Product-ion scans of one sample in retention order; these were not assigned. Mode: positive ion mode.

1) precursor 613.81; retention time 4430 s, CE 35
m/e	norm. int. [%]
268.9514	100
281.2942	18
333.3478	18
368.3771	37
407.0381	16
425.1261	33
431.2342	32
433.2662	78
442.2580	64
487.3101	24
523.5223	46
566.8911	28
569.5991	53
595.2356	40

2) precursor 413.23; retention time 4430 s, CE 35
m/e	norm. int. [%]
199.2505	10
209.2624	22
235.2301	8
241.2198	56
243.1962	9
265.0641	21
267.9200	41
281.2983	27
285.0626	27
325.2169	22
377.2830	12
385.1209	40
395.3806	100

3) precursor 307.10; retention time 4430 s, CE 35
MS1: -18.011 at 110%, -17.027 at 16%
m/e	norm. int. [%]
144.9514	34
162.8675	5
199.1192	5
199.9310	5
205.2554	6
210.9679	4
229.0898	7
233.1163	9
241.0413	5
253.1957	8
261.2562	20
266.2161	5
271.1159	22
289.0004	100

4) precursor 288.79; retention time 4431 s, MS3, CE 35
m/e	norm. int. [%]
127.0323	30
173.0705	35
260.8622	88
271.1749	100

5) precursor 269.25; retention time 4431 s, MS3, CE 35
m/e	norm. int. [%]
79.1464	27
167.1457	15
212.1218	25
213.1789	100

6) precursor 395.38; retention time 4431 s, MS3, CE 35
m/e	norm. int. [%]
174.9361	4
254.4062	6
271.3204	4
297.2372	5
301.4846	11
305.1683	3
315.3821	4
353.3196	11
377.1843	100

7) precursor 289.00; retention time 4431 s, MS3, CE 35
m/e	norm. int. [%]
126.6272	9
145.2174	19
147.2950	11
168.8581	51
176.9864	11
186.9064	23
189.1844	9
210.8358	15
231.1957	11
233.1246	14
243.1920	28
253.0042	35
260.9579	28
270.9973	100

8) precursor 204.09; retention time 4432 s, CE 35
m/e	norm. int. [%]
95.9008	14
96.9618	2
113.9668	65
125.9957	16
138.0207	28
143.9673	19
144.9846	2
149.9930	13
156.0360	18
161.9507	3
168.0106	100
186.0358	36

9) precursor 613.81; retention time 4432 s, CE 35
m/e	norm. int. [%]
311.2598	21
401.0156	64
423.1506	35
433.3597	18
568.4858	66
570.5312	100
577.8163	45
596.6124	8

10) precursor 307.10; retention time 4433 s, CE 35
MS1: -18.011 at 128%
m/e	norm. int. [%]
145.0323	44
221.1365	8
223.0114	5
229.0766	7
233.2076	7
241.1508	9
243.0978	7
245.1677	13
247.1191	10
253.2802	18
260.9568	6
271.1379	46
279.2516	7
289.1126	100

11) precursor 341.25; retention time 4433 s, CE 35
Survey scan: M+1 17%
m/e	norm. int. [%]
121.0787	4
169.0668	4
173.1063	3
251.1469	2
299.3125	2
305.1248	5
311.0034	2
319.9048	4
323.2750	100
324.2823	7

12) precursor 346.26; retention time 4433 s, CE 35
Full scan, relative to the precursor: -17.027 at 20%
m/e	norm. int. [%]
171.1227	11
221.0776	11
227.0221	61
232.0998	9
237.2358	18
247.0356	31
275.1457	32
279.1887	24
300.3295	12
310.1621	64
318.2923	13
328.1807	100
329.0247	58
337.3228	10

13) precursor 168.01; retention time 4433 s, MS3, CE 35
m/e	norm. int. [%]
95.8811	11
97.0746	5
109.9728	100
122.3866	7
125.9550	92
127.0492	7
137.9603	27
150.0186	83

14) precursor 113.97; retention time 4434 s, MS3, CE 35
m/e	norm. int. [%]
95.8545	100

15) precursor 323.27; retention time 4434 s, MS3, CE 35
m/e	norm. int. [%]
109.2427	12
120.9915	23
156.8044	46
158.9650	14
168.7555	17
199.1369	33
235.3445	17
245.4238	14
265.1235	12
267.3543	12
281.1782	80
287.4290	25
291.5758	50
305.2560	100

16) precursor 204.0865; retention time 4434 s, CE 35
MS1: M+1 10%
m/e	norm. int. [%]
67.9015	2
95.9087	20
96.8659	4
109.9706	3
113.9110	82
125.9360	27
126.9209	9
137.8711	33
143.8678	22
144.9324	3
149.9340	13
156.0015	23
167.9974	100
186.0738	43

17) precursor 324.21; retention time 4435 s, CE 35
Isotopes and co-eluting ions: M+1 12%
m/e	norm. int. [%]
268.1970	100
282.0461	2

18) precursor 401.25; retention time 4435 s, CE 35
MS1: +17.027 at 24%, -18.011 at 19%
m/e	norm. int. [%]
151.0055	9
193.0874	4
288.8763	5
314.1845	10
330.2416	19
337.1844	5
340.7225	11
364.6836	14
367.2863	9
381.3133	9
383.1278	100

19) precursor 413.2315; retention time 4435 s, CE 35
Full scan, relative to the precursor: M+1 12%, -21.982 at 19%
m/e	norm. int. [%]
213.1903	29
252.9783	8
255.2670	9
257.2180	9
269.3353	27
283.1564	32
299.2494	19
311.1641	20
319.3608	30
325.0428	46
339.1720	13
395.3692	100
396.3646	17
404.3143	22

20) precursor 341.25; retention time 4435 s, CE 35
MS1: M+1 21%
m/e	norm. int. [%]
108.8966	4
121.0511	3
150.9476	5
160.9748	2
225.2068	2
247.2259	5
253.1104	5
295.2201	3
323.3262	100
332.1059	4

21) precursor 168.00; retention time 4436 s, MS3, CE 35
m/e	norm. int. [%]
109.8969	100
122.0025	7
126.0317	30
126.7971	12
138.0779	72
149.8446	53

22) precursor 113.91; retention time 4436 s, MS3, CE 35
m/e	norm. int. [%]
95.9108	100

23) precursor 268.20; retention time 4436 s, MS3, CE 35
m/e	norm. int. [%]
184.1428	2
212.0834	100
252.1639	5

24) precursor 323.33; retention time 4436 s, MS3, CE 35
m/e	norm. int. [%]
135.0490	36
149.0725	19
168.9964	55
183.0357	60
197.1487	29
245.1546	39
287.4342	59
305.2763	100

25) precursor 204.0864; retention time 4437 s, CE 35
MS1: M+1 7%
m/e	norm. int. [%]
95.9131	20
97.0268	3
113.8984	65
125.8946	27
126.9563	4
138.0316	32
144.0383	19
144.9767	3
149.9976	13
155.9428	15
167.9847	100
186.0611	36

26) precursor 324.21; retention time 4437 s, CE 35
m/e	norm. int. [%]
212.1166	3
268.2370	100

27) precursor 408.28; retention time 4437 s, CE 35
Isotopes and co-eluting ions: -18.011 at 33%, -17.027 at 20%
m/e	norm. int. [%]
173.0664	32
279.2574	34
317.8164	80
362.0819	16
370.1225	33
376.3430	14
376.9852	46
377.7487	32
390.3936	100
391.1955	8

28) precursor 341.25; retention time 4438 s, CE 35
m/e	norm. int. [%]
151.1212	2
165.0522	2
172.9910	2
210.9932	3
281.2601	3
295.2393	5
305.2552	4
323.3379	100

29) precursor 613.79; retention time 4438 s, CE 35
m/e	norm. int. [%]
284.3491	21
295.0682	17
325.3168	34
442.1369	38
528.6180	13
553.4020	54
596.1451	79
599.5881	44
604.9101	100

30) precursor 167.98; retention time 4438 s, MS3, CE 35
m/e	norm. int. [%]
97.9214	5
99.1817	3
109.8580	88
122.1188	7
123.7640	10
125.1947	18
125.9584	63
126.9101	14
138.0019	38
150.0883	100

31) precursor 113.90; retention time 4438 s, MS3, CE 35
m/e	norm. int. [%]
95.9828	100

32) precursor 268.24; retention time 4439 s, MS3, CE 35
m/e	norm. int. [%]
212.1644	100
252.2401	6

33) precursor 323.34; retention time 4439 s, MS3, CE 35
m/e	norm. int. [%]
103.0636	19
108.9574	15
119.0009	20
147.0836	23
156.9656	16
168.9334	15
196.9102	28
211.2992	20
217.4438	36
235.2682	19
236.3084	36
247.2494	21
249.0960	17
305.3277	100

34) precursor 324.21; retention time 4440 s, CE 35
m/e	norm. int. [%]
212.0992	4
268.2242	100

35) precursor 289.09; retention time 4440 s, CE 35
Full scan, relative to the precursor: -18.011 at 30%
m/e	norm. int. [%]
108.8429	4
126.9343	49
162.8011	9
169.1722	6
181.0793	7
183.0512	6
200.1501	29
211.2013	11
253.0817	65
255.0799	4
259.1557	17
260.8842	7
271.0804	100
280.2255	31

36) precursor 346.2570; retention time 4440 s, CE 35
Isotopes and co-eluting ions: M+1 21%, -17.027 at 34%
m/e	norm. int. [%]
138.9232	12
155.0103	34
207.2411	16
235.2044	29
239.2760	25
249.1578	23
269.1826	12
275.1727	25
279.1408	50
293.1360	13
310.1270	15
311.0794	22
324.1149	24
328.1565	100

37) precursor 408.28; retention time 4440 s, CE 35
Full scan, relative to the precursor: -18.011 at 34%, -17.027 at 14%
m/e	norm. int. [%]
137.0649	11
163.0457	9
227.1546	14
251.1913	9
265.1884	12
288.0527	12
299.0857	13
305.3437	12
326.8334	8
339.3611	9
341.3459	19
371.9699	26
390.2335	100
399.4754	16

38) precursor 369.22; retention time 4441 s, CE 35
m/e	norm. int. [%]
179.0182	39
181.0916	24
193.0020	22
237.0800	19
241.0483	25
253.2708	54
255.1343	19
263.1589	19
281.3050	100
285.1762	39
310.7442	19
323.1423	34
327.2596	33
351.3723	93

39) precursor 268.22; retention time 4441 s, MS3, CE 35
m/e	norm. int. [%]
212.0440	100
252.1519	3

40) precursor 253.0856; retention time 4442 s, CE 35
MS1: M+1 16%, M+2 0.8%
m/e	norm. int. [%]
95.0337	4
118.8959	3
150.9354	100
151.9069	5
182.0547	6
185.0812	6
197.1548	5
198.2094	3
217.0564	3
225.1505	14
233.1852	5
235.1730	10
238.2808	14
251.1438	4

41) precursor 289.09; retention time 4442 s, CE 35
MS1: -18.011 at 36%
m/e	norm. int. [%]
114.8927	3
117.0543	12
126.9416	75
145.1583	12
156.1755	6
162.9488	7
187.0225	5
193.0722	5
217.1171	8
222.8560	18
236.2990	3
253.1213	18
271.1680	100
280.1076	29

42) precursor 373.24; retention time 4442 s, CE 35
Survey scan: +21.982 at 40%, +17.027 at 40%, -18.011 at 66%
m/e	norm. int. [%]
112.9764	13
192.9399	6
195.1385	13
211.1996	10
213.1217	6
261.2363	38
283.1835	100
299.1392	12
303.2068	13
331.9975	8
337.3088	7
355.0363	43
356.3675	21
364.0551	14

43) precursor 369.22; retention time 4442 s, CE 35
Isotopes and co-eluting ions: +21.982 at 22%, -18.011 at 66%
m/e	norm. int. [%]
128.0538	46
151.1728	35
211.0684	60
225.1953	29
235.2039	60
241.0998	40
252.1235	29
253.0646	100
263.1476	40
269.0900	30
281.2266	86
291.3458	25
296.1383	52
333.3394	22

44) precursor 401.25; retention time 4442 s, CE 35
m/e	norm. int. [%]
154.1676	4
210.9960	5
263.1264	3
279.3360	4
285.1950	9
299.0620	3
301.2616	4
302.1428	6
326.9177	7
355.2529	12
357.2186	4
364.2218	3
383.3427	100
392.2876	11

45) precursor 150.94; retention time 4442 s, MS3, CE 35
m/e	norm. int. [%]
107.0278	100

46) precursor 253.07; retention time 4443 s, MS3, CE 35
m/e	norm. int. [%]
225.1016	100

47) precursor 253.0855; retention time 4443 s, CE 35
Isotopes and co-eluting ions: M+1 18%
m/e	norm. int. [%]
128.8790	6
151.0275	100
151.9593	12
164.9226	4
167.1595	2
197.1878	6
225.2096	13
235.1479	15
238.0408	26

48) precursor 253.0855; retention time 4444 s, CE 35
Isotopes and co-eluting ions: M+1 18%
m/e	norm. int. [%]
104.8786	14
128.8467	18
129.9501	16
142.0800	17
151.0766	100
152.0249	84
153.1631	22
169.0335	22
172.1356	13
209.9743	28
225.1584	53
236.1641	38
239.2517	62
244.8914	16

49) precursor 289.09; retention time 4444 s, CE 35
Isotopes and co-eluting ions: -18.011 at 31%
m/e	norm. int. [%]
108.8899	4
126.9886	81
132.9461	4
148.8612	5
193.2166	5
200.8448	6
207.9706	11
211.2034	10
243.0479	9
253.0870	31
258.3140	6
259.1968	11
271.0397	100
280.1523	47

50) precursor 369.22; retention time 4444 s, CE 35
m/e	norm. int. [%]
156.8342	28
178.8309	33
193.0441	52
195.0376	46
227.0188	58
240.9093	49
255.2937	30
267.3365	25
281.2198	100
295.1220	58
309.2188	64
323.2540	56
327.1146	51
351.2192	98

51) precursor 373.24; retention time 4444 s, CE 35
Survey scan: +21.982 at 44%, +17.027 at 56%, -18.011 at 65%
m/e	norm. int. [%]
187.1250	6
196.9077	3
232.2500	5
247.0877	6
264.0491	7
271.0780	5
273.1818	7
283.1033	9
299.0415	3
308.9952	9
327.0329	4
337.3362	11
339.2151	3
355.2225	100

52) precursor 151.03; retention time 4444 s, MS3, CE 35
m/e	norm. int. [%]
122.6088	100

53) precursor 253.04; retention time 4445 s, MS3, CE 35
m/e	norm. int. [%]
151.0061	100

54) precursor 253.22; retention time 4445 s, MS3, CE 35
m/e	norm. int. [%]
151.0202	100

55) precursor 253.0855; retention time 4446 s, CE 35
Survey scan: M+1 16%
m/e	norm. int. [%]
108.8772	3
126.8328	3
129.0136	3
140.9032	4
150.9953	100
151.8822	9
179.1739	9
199.1247	3
212.2077	3
217.2025	3
225.0808	10
235.0760	13
238.1778	10
239.1871	6

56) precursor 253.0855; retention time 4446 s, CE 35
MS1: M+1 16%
m/e	norm. int. [%]
100.9831	4
130.0296	4
150.8954	27
151.9764	20
153.0921	4
154.8209	5
195.1389	3
218.1311	8
232.8120	5
233.8013	4
237.9845	5
239.1210	10
245.2484	15
253.0850	100

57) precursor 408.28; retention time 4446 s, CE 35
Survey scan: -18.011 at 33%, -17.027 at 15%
m/e	norm. int. [%]
148.9141	15
232.1965	35
238.1770	92
241.2321	21
263.1680	13
323.2944	35
327.2123	10
337.8939	37
362.1201	15
363.2106	45
373.2561	44
377.0411	48
390.4116	100
391.4013	32

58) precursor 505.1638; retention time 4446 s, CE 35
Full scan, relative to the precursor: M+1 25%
m/e	norm. int. [%]
253.0364	61
356.3963	20
426.3365	30
456.1923	40
459.5602	42
473.6528	39
496.3071	100

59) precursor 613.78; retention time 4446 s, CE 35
m/e	norm. int. [%]
372.1115	24
375.0482	100
451.1149	16
553.3841	55
595.2348	20

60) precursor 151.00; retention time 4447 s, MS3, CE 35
m/e	norm. int. [%]
94.7928	100
122.8777	93

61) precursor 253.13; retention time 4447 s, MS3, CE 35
m/e	norm. int. [%]
151.1697	100

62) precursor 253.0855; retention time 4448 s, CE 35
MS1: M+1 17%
m/e	norm. int. [%]
129.0641	11
130.1447	9
150.9498	100
151.9942	71
165.1437	9
175.9704	13
186.0978	13
198.0565	8
225.0137	11
226.1351	9
236.0554	27
238.1959	14
239.1301	15
244.1427	15

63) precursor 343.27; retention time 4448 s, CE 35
m/e	norm. int. [%]
247.1490	2
271.0681	2
307.3442	5
325.2894	100

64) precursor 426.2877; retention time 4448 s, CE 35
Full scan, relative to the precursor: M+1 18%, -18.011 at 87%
m/e	norm. int. [%]
160.8722	28
263.1240	42
314.9860	51
326.1319	21
378.4236	34
380.2130	27
383.4658	100
385.1071	56
407.7514	45
408.4005	12
409.2992	35

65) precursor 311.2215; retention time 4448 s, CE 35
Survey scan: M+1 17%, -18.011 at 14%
m/e	norm. int. [%]
96.9156	3
169.0795	4
185.0887	19
195.2035	4
207.2612	3
213.1820	4
227.1964	6
251.2411	3
251.9257	4
265.2035	9
269.9713	3
275.1991	13
283.1694	3
293.2609	100

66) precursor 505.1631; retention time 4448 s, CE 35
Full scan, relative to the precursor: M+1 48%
m/e	norm. int. [%]
298.9874	14
379.4016	15
397.4841	26
415.2047	42
427.9667	13
442.1346	24
446.2813	24
459.2807	19
465.0496	42
468.3123	23
475.0070	17
487.5204	22
496.1476	36
496.8596	100

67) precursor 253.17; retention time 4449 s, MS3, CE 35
m/e	norm. int. [%]
150.8899	100
166.8090	31
238.4501	38

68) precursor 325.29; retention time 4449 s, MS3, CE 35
m/e	norm. int. [%]
151.1430	38
154.7717	9
165.1140	26
174.9030	12
183.1205	15
185.0796	13
197.0671	23
199.2498	17
208.7191	22
211.3708	28
247.3517	68
298.3902	14
305.1133	13
307.3115	100

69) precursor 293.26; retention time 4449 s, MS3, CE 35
m/e	norm. int. [%]
141.2402	22
182.8447	18
197.1680	30
235.2340	100
237.0681	66
251.2021	72
275.3922	85

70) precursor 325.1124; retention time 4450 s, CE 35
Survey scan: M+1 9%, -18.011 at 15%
m/e	norm. int. [%]
126.9839	5
144.9573	4
162.9101	15
212.0023	3
213.1618	4
246.9486	5
253.0255	10
258.7889	19
268.1175	75
269.2228	86
270.9763	23
288.3153	15
288.9844	100
307.1676	28

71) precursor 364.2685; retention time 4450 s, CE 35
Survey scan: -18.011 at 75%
m/e	norm. int. [%]
125.1323	9
133.0499	7
145.0269	13
197.1504	14
203.0500	50
207.0444	9
214.9493	9
274.7026	12
275.9877	16
286.0348	21
289.1042	13
299.3412	19
338.9059	10
346.0139	100

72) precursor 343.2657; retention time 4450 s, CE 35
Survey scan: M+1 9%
m/e	norm. int. [%]
307.3073	7
325.2646	100

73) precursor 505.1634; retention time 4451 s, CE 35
m/e	norm. int. [%]
253.1647	100
297.0505	27
353.1627	31
355.2455	29
368.9987	15
392.0762	23
397.4006	17
408.2079	23
459.1633	6
463.5183	20
475.7699	15
487.2805	68
488.1377	7
495.5163	17

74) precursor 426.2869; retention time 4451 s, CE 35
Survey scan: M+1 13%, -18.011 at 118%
m/e	norm. int. [%]
211.8186	43
263.1975	100
385.2151	31
390.0145	20
396.1686	36
408.1739	72

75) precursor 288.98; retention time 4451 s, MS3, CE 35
m/e	norm. int. [%]
109.0063	19
127.0893	38
151.1236	37
175.0069	36
195.1582	91
198.7814	63
241.1868	52
252.7566	49
271.0612	100

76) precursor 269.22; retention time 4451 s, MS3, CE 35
m/e	norm. int. [%]
92.0693	4
104.8976	5
213.0321	100
213.6774	2

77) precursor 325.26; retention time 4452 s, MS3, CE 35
m/e	norm. int. [%]
94.9312	6
148.9394	8
165.0620	4
171.0815	15
209.2583	10
215.2389	8
225.0664	12
226.8060	4
247.3158	33
249.4211	9
269.4628	7
289.4642	12
295.5049	3
307.2918	100

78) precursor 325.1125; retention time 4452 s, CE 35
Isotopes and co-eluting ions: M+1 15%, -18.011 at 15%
m/e	norm. int. [%]
195.1026	2
211.0577	4
223.2764	2
240.9934	2
253.0198	10
258.9631	9
268.1378	37
269.2145	57
270.9706	19
278.7844	6
284.2410	2
288.8609	100
307.2217	15

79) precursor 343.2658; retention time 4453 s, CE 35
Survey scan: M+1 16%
m/e	norm. int. [%]
269.2171	2
307.1095	3
325.2606	100

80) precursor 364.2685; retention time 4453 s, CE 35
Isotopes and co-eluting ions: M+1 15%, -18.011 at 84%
m/e	norm. int. [%]
134.8968	18
152.8274	12
197.0935	14
203.1373	22
211.0393	12
274.1712	30
274.9985	20
283.0444	27
293.1917	11
306.0445	13
329.2796	13
346.2680	100
347.2239	31
355.3886	19

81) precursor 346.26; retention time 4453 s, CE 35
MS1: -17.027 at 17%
m/e	norm. int. [%]
206.8905	51
225.1306	25
230.9563	43
247.0165	17
250.1868	15
252.9895	19
256.8474	46
275.3129	20
286.1844	24
287.1701	21
295.2925	16
309.8613	16
314.8325	18
328.2318	100

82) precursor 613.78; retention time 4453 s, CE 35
m/e	norm. int. [%]
232.1408	16
295.0275	14
357.2334	27
409.2213	25
411.4518	15
415.3513	16
420.7683	52
423.0393	23
432.9628	15
434.0996	25
549.0812	30
553.2451	26
595.2921	100
596.5485	82

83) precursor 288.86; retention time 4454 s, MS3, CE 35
m/e	norm. int. [%]
271.2807	100

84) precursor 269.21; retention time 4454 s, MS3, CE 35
m/e	norm. int. [%]
212.1782	26
213.2191	100
253.4694	5

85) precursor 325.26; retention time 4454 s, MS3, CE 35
m/e	norm. int. [%]
109.1083	3
136.7750	7
140.9840	3
145.0401	4
165.1953	4
169.1144	5
177.1628	6
185.2874	9
207.2139	4
211.1997	6
247.1458	19
279.1666	3
289.1630	6
307.1824	100

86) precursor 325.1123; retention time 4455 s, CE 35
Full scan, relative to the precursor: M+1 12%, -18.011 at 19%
m/e	norm. int. [%]
144.9354	12
151.1223	7
162.8700	21
222.9471	10
225.0204	14
227.0903	8
228.9297	10
243.2739	18
258.8738	10
268.2614	57
269.1834	92
270.9216	36
288.7787	100
307.1683	39

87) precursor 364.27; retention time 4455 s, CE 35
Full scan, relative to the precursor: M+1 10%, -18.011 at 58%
m/e	norm. int. [%]
112.9816	15
137.0409	9
147.1671	18
165.0842	9
187.0831	12
203.0129	58
218.9385	12
274.1020	14
275.2770	38
283.7975	22
328.1911	13
334.2351	15
335.7834	16
346.3217	100

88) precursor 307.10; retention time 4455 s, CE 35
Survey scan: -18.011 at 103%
m/e	norm. int. [%]
145.0388	72
165.0624	8
169.9580	7
182.9999	13
193.0935	7
200.0813	6
228.8221	19
240.9482	4
247.2468	5
260.9132	4
265.1197	7
270.8646	12
279.2279	4
288.9277	100

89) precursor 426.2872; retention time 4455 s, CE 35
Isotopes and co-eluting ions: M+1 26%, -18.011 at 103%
m/e	norm. int. [%]
127.0287	22
142.0723	24
178.1142	5
212.2204	4
220.9621	14
281.3462	18
295.9896	10
300.8967	23
308.1861	8
315.1118	4
335.7222	11
362.3546	6
390.1183	24
408.2340	100

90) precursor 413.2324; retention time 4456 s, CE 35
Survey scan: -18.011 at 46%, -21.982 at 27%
m/e	norm. int. [%]
225.8329	9
263.1206	6
265.1220	13
269.1561	8
270.8569	14
276.3011	9
285.2120	19
291.0700	8
296.3053	6
297.0298	14
311.0222	13
383.3234	10
395.3103	100
396.3267	6

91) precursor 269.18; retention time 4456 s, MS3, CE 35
m/e	norm. int. [%]
112.1758	12
185.1513	7
213.1019	100

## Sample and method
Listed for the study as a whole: food metagenome, blank sample
Mass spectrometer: LTQ-FT (Thermo Fisher Scientific)
Sample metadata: organism: food metagenome; food: Honey
Dataset: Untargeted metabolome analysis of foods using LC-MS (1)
